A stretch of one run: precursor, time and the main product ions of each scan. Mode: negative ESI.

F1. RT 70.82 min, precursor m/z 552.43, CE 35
202.0448 21 / 203.8951 70 / 220.2051 30 / 221.7844 351 / 223.1531 50 / 231.8032 26 / 300.1768 32 / 311.3013 39 / 330.1131 44 / 353.8668 34 / 377.2582 30 / 424.4766 28 / 426.4339 27 / 454.3975 32 / 456.2949 999 / 459.9130 26 / 462.1385 210 / 476.7478 26 / 483.9257 41 / 498.1610 28 / 506.2202 121 / 507.0306 75 / 514.1518 159 / 515.6046 200 / 516.4489 355 / 533.9294 102 / 534.5307 91 / 535.1451 27

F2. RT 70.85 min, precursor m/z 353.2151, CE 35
259.2337 112 / 295.2484 23 / 307.0259 48 / 309.3152 25 / 311.3583 34 / 316.0654 26 / 317.2572 122 / 334.0422 34 / 335.2867 999 / 337.3432 152

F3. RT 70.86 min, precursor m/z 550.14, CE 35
199.7727 62 / 216.8305 31 / 219.8562 461 / 288.8149 36 / 298.0194 41 / 313.8333 29 / 315.1578 29 / 352.0618 72 / 356.2233 23 / 377.9658 28 / 389.3645 36 / 392.1605 32 / 405.8337 53 / 423.8931 50 / 442.4438 41 / 445.3630 26 / 454.2545 999 / 460.3480 46 / 467.1182 61 / 496.3343 52 / 504.3642 32 / 507.1194 84 / 508.0968 32 / 511.1221 68 / 514.0809 761 / 515.0150 84 / 532.1068 337 / 533.3293 52

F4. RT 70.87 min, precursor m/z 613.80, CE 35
258.1657 132 / 293.0973 290 / 299.0829 110 / 321.0020 261 / 349.1415 93 / 428.3055 93 / 435.4347 70 / 447.3806 121 / 461.9426 76 / 476.6646 72 / 497.4198 70 / 502.6909 166 / 515.1764 368 / 516.2512 152 / 522.7634 168 / 523.6603 82 / 526.2450 59 / 539.0492 64 / 539.7234 107 / 545.9098 121 / 549.5477 229 / 551.3796 111 / 557.3145 267 / 560.9634 122 / 567.3043 999 / 568.1246 565 / 570.3019 490 / 577.0580 503 / 578.2834 541 / 595.2149 60 / 596.1819 208

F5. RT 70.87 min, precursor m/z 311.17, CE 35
153.1739 28 / 169.8109 31 / 183.0414 999 / 184.0297 133 / 197.0728 117 / 198.1465 32 / 209.0127 39 / 211.1404 78 / 219.1209 24 / 225.1225 91 / 239.1145 93 / 243.0669 26 / 245.1748 34 / 247.1853 51 / 253.0261 27 / 263.1044 68 / 265.3128 45 / 267.1931 231 / 275.1976 57 / 283.0145 57 / 293.1989 678 / 295.1073 22 / 295.9588 28

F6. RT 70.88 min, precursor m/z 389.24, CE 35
170.9987 191 / 179.0423 39 / 219.0778 46 / 227.2073 69 / 231.2484 45 / 233.0773 68 / 261.2750 182 / 263.0446 111 / 265.1625 46 / 270.8113 69 / 275.2556 212 / 276.0837 34 / 283.2813 54 / 289.3058 169 / 299.3440 87 / 303.2882 171 / 315.2296 70 / 318.0425 123 / 325.2029 38 / 327.3120 75 / 329.3680 132 / 340.9213 56 / 342.7729 46 / 343.3888 385 / 344.9622 162 / 346.0471 120 / 351.3949 91 / 353.0080 52 / 353.6520 215 / 355.2072 110 / 357.3985 39 / 361.1762 127 / 361.8243 61 / 371.3335 999 / 372.2933 49 / 375.3510 71

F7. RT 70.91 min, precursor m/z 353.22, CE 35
173.0520 25 / 212.9509 21 / 259.2180 124 / 279.1733 21 / 309.2720 98 / 317.1588 68 / 335.2859 999 / 336.1955 23 / 337.2689 185

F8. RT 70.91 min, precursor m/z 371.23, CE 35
243.2921 36 / 279.0858 23 / 299.2552 31 / 309.2344 29 / 311.2163 51 / 325.2015 26 / 329.1996 39 / 335.3657 85 / 336.9262 29 / 343.1810 23 / 353.3418 999 / 355.2342 27

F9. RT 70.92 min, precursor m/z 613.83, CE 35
269.9614 514 / 287.1523 156 / 341.3386 258 / 345.4069 999 / 355.3957 126 / 360.8578 209 / 367.3462 178 / 410.9985 247 / 428.2334 183 / 446.3666 196 / 449.4922 376 / 483.5529 639 / 520.3587 339 / 522.5971 731 / 525.3102 449 / 529.8940 216 / 541.4431 218 / 544.8460 236 / 546.2843 513 / 554.2324 611 / 555.2874 520 / 567.1144 899 / 568.5128 226 / 570.1615 251 / 578.1175 460 / 594.9603 512 / 595.7984 757 / 596.4247 291 / 606.7980 559

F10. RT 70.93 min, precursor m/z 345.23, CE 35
249.1928 20 / 265.1819 62 / 267.1729 33 / 283.3019 39 / 285.1771 23 / 299.0436 23 / 300.0359 28 / 301.1464 61 / 309.3615 226 / 311.2487 45 / 313.2911 20 / 327.2742 999

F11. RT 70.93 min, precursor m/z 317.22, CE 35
273.0440 27 / 299.2777 999

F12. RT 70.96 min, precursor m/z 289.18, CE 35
271.1914 999 / 273.1860 32

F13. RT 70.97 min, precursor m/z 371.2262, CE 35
183.2263 23 / 196.8975 41 / 199.9797 25 / 229.1407 34 / 257.2068 28 / 259.2964 22 / 275.2439 30 / 283.1436 28 / 299.1126 33 / 309.3380 65 / 313.1704 23 / 317.3178 31 / 325.1452 65 / 327.0725 59 / 335.3035 96 / 339.2269 68 / 351.3898 21 / 353.2687 999

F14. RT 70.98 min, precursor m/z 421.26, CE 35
225.0614 37 / 265.1469 28 / 273.0067 41 / 280.1959 77 / 283.2985 67 / 292.3340 64 / 301.2598 38 / 316.3765 182 / 320.7732 68 / 326.1255 37 / 333.4133 129 / 347.2358 86 / 349.1186 35 / 353.2399 183 / 354.9758 165 / 359.3558 74 / 361.1476 302 / 363.1601 72 / 375.1371 999 / 376.9867 309 / 383.1665 116 / 386.4770 47 / 389.2056 133 / 391.4288 169 / 392.2112 102 / 394.1497 121 / 403.2870 872 / 404.2274 206 / 405.0993 31

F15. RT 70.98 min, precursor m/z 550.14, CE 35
167.0152 21 / 202.0594 44 / 219.9238 518 / 250.8645 72 / 285.2028 62 / 300.0179 59 / 316.2111 56 / 337.8525 73 / 355.9869 105 / 387.2258 59 / 389.9935 53 / 403.0558 102 / 423.9774 75 / 432.3205 20 / 433.4841 39 / 449.9449 65 / 454.2520 797 / 459.0941 40 / 460.1516 20 / 461.4552 29 / 462.3488 52 / 468.1235 34 / 477.2121 105 / 485.7630 38 / 496.3009 95 / 504.5894 55 / 505.2234 195 / 506.1516 84 / 512.0269 238 / 513.7575 999 / 514.3661 427 / 527.7312 116 / 528.7571 69 / 530.4726 109 / 532.2379 185

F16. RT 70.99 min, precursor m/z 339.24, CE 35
183.0307 263 / 183.9852 74 / 197.0015 32 / 238.9516 88 / 239.9627 22 / 245.7245 21 / 280.9612 22 / 295.1818 182 / 303.2894 23 / 319.1592 28 / 321.2722 999 / 323.2441 63

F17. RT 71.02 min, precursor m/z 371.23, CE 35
141.0643 23 / 199.0818 32 / 227.2213 37 / 228.0573 26 / 235.2422 21 / 270.9365 28 / 283.1258 22 / 299.2277 22 / 311.0204 31 / 313.2312 25 / 325.2083 45 / 327.1749 54 / 333.1099 57 / 335.3214 152 / 353.3466 999 / 355.3254 21

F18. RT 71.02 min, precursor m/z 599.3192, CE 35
223.2711 63 / 240.9670 287 / 282.2486 42 / 283.2929 999 / 310.2998 66 / 315.0150 465 / 330.7532 174 / 360.2179 102 / 360.8953 30 / 362.7217 58 / 419.3818 266 / 453.0272 100 / 455.8666 57 / 495.8854 27 / 501.9803 35 / 503.5107 55 / 507.4264 48 / 539.7239 60 / 553.4590 217 / 561.1055 115 / 563.3564 33 / 581.0889 247 / 581.8877 81

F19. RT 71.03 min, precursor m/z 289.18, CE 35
245.2335 28 / 271.2004 999

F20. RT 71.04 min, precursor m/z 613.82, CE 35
282.0569 209 / 347.1418 349 / 379.2587 450 / 384.9749 157 / 395.2177 166 / 407.0275 228 / 413.0401 104 / 441.9097 195 / 448.0667 332 / 461.9752 627 / 480.1962 135 / 483.2571 325 / 485.3869 290 / 497.5893 105 / 517.2543 638 / 523.3707 167 / 527.9698 999 / 529.1899 187 / 537.5804 121 / 545.4667 411 / 549.9378 468 / 567.1691 385 / 567.9645 476 / 570.5104 547 / 587.9820 303 / 595.5969 573 / 596.3463 875 / 597.0350 145

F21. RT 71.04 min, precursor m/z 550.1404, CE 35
166.8598 47 / 201.8593 127 / 203.1096 44 / 219.8566 758 / 243.8746 22 / 258.9608 31 / 322.0576 54 / 365.1821 35 / 369.9771 35 / 377.1968 28 / 385.0702 41 / 404.9482 31 / 434.0679 35 / 446.5258 62 / 452.1602 25 / 453.3913 21 / 454.2065 579 / 460.1450 131 / 475.7708 24 / 504.0076 206 / 504.7635 124 / 505.9695 47 / 507.3013 114 / 512.0540 199 / 514.1638 999 / 523.3749 41 / 531.5666 397 / 532.5228 70 / 541.4699 65

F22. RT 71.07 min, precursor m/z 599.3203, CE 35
177.8447 44 / 179.1068 47 / 241.0590 694 / 268.0419 97 / 269.0007 156 / 313.1351 123 / 315.1602 999 / 316.2338 165 / 357.1974 144 / 358.2142 117 / 360.7946 171 / 367.2004 61 / 402.1981 47 / 419.4332 257 / 453.3325 61 / 466.2824 56 / 496.5405 180 / 499.4467 57 / 509.4399 136 / 511.1151 233 / 515.7559 67 / 527.5938 113 / 528.3133 268 / 533.9407 139 / 539.1754 348 / 541.2076 111 / 549.2570 61 / 553.1315 259 / 554.8348 206 / 561.4056 56 / 563.3831 132 / 576.9919 84 / 579.0239 93 / 581.1240 821

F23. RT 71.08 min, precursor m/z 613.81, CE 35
333.9444 218 / 399.2407 187 / 427.3106 323 / 430.2556 65 / 457.0394 73 / 478.3761 315 / 485.5233 123 / 510.3477 114 / 517.4512 55 / 518.1878 119 / 526.2372 303 / 528.9025 89 / 530.1206 69 / 544.9981 51 / 550.4352 226 / 555.2579 113 / 567.4139 999 / 568.3755 139 / 569.9141 84 / 570.7608 288 / 578.5514 198 / 584.1213 110 / 587.9901 84 / 594.6777 356 / 595.5731 83 / 596.3604 177 / 603.8715 221

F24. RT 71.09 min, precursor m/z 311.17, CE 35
182.9493 737 / 183.9890 171 / 197.1388 56 / 199.1344 24 / 209.8672 37 / 227.2042 33 / 239.2899 54 / 249.2733 125 / 253.2544 37 / 267.2268 546 / 293.2981 999 / 295.1446 32

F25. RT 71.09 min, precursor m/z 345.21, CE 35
213.0597 28 / 264.1664 21 / 265.1680 31 / 301.1570 29 / 309.2031 157 / 311.2780 56 / 327.3114 999

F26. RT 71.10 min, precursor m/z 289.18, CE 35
245.9868 24 / 271.2787 999

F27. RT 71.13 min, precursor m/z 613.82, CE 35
269.2901 88 / 297.3205 145 / 369.2435 239 / 433.9465 212 / 481.8776 856 / 490.3256 88 / 495.1636 172 / 498.0056 135 / 499.3553 127 / 506.4185 482 / 523.0601 577 / 540.7894 163 / 551.3630 502 / 554.2097 88 / 555.9586 999 / 567.1905 295 / 569.4946 293 / 570.3450 135 / 577.2305 343 / 587.1888 183 / 595.2502 408 / 597.0052 322 / 607.0686 170

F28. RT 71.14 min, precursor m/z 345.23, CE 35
251.1427 21 / 265.2540 30 / 281.2101 25 / 283.1975 52 / 299.0611 28 / 299.9646 29 / 301.2799 24 / 309.3315 265 / 311.3324 70 / 327.3421 999 / 328.3380 22

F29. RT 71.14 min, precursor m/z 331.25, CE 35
146.8795 29 / 185.2271 61 / 215.0244 112 / 235.0465 28 / 237.1671 39 / 263.0973 47 / 267.0757 41 / 268.2555 59 / 285.2035 46 / 285.9488 26 / 287.2699 23 / 294.9276 58 / 313.2710 999 / 315.0401 21

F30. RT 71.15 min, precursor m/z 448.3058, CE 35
163.8886 63 / 169.9725 111 / 221.1762 35 / 264.0050 98 / 264.7800 72 / 265.8397 43 / 305.0729 122 / 311.0489 35 / 315.7573 309 / 321.3640 294 / 358.1006 139 / 360.3148 108 / 361.0323 52 / 363.1699 210 / 364.3028 119 / 371.0782 135 / 373.3858 72 / 377.1607 88 / 387.6601 124 / 388.8930 61 / 390.0759 125 / 391.1196 114 / 394.4225 320 / 401.7776 242 / 402.4073 254 / 406.0071 72 / 407.3431 148 / 410.1200 72 / 411.2795 105 / 412.4931 999 / 413.2299 148 / 430.2389 621 / 431.1745 420

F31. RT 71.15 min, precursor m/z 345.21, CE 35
249.1284 23 / 283.2599 66 / 309.3317 213 / 311.3741 65 / 327.2720 999

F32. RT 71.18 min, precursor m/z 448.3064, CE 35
183.1140 24 / 223.0243 26 / 266.0923 52 / 269.1741 32 / 274.0239 38 / 310.1758 40 / 340.9222 55 / 346.8253 26 / 348.2749 43 / 358.2892 155 / 359.9199 39 / 377.4265 48 / 378.1023 37 / 384.7041 35 / 386.3879 32 / 388.7801 62 / 390.3787 51 / 402.3905 158 / 403.1826 105 / 404.4752 999 / 405.3924 111 / 410.2773 88 / 412.2603 312 / 418.1860 21 / 424.4106 37 / 429.6998 175 / 430.3776 260 / 431.2607 85

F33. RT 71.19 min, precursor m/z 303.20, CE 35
285.2270 999

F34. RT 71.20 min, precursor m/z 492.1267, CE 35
294.1986 35 / 404.0572 28 / 422.0905 46 / 445.5244 140 / 446.3065 148 / 448.1501 22 / 449.3922 24 / 454.1370 353 / 455.2633 158 / 456.2711 999 / 457.1288 45 / 461.8315 86 / 473.8995 78 / 482.5728 28

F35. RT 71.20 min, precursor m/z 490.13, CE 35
335.3347 32 / 394.3294 24 / 442.7106 34 / 443.5171 42 / 444.2891 45 / 446.3648 29 / 452.2962 81 / 452.8998 42 / 454.3116 999 / 471.2043 29 / 472.2450 55 / 475.1427 28

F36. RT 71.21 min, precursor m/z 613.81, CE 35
205.1819 128 / 214.0543 418 / 217.1232 83 / 270.1348 257 / 308.2792 119 / 312.2867 136 / 327.3603 154 / 402.0145 211 / 425.3754 510 / 448.0990 363 / 453.8045 129 / 517.2596 442 / 529.2751 147 / 533.9936 456 / 539.3936 407 / 545.8752 244 / 555.4560 218 / 559.3890 132 / 561.5650 844 / 567.1763 370 / 568.1395 999 / 575.0928 377 / 577.2770 101 / 577.9938 584 / 585.1312 136 / 595.0205 823 / 595.8934 290

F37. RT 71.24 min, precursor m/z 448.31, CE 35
183.0866 24 / 220.0749 26 / 250.1104 32 / 252.0885 30 / 290.3537 28 / 324.8647 21 / 335.3638 38 / 363.0978 42 / 377.3252 40 / 378.1753 22 / 402.2967 216 / 404.4334 999 / 405.3245 131 / 411.2207 21 / 412.2361 141 / 413.2978 79 / 418.9666 33 / 430.3311 158 / 431.3819 63 / 434.2782 28

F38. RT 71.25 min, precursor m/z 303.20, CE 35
285.2095 999 / 287.2603 37

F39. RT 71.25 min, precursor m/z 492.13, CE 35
194.0657 36 / 241.9125 24 / 397.0515 52 / 401.8635 23 / 424.3622 58 / 432.0920 31 / 445.5028 91 / 446.6882 67 / 454.2370 323 / 456.1081 999 / 457.2274 52 / 474.2877 79 / 477.2624 26

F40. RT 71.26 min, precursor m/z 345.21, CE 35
301.1487 35 / 311.3186 64 / 326.0554 24 / 327.2590 999

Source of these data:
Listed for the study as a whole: food metagenome, blank sample
Instrument: LTQ-FT (Thermo Fisher Scientific)
Sample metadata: food: Yogurt; organism: food metagenome
Dataset: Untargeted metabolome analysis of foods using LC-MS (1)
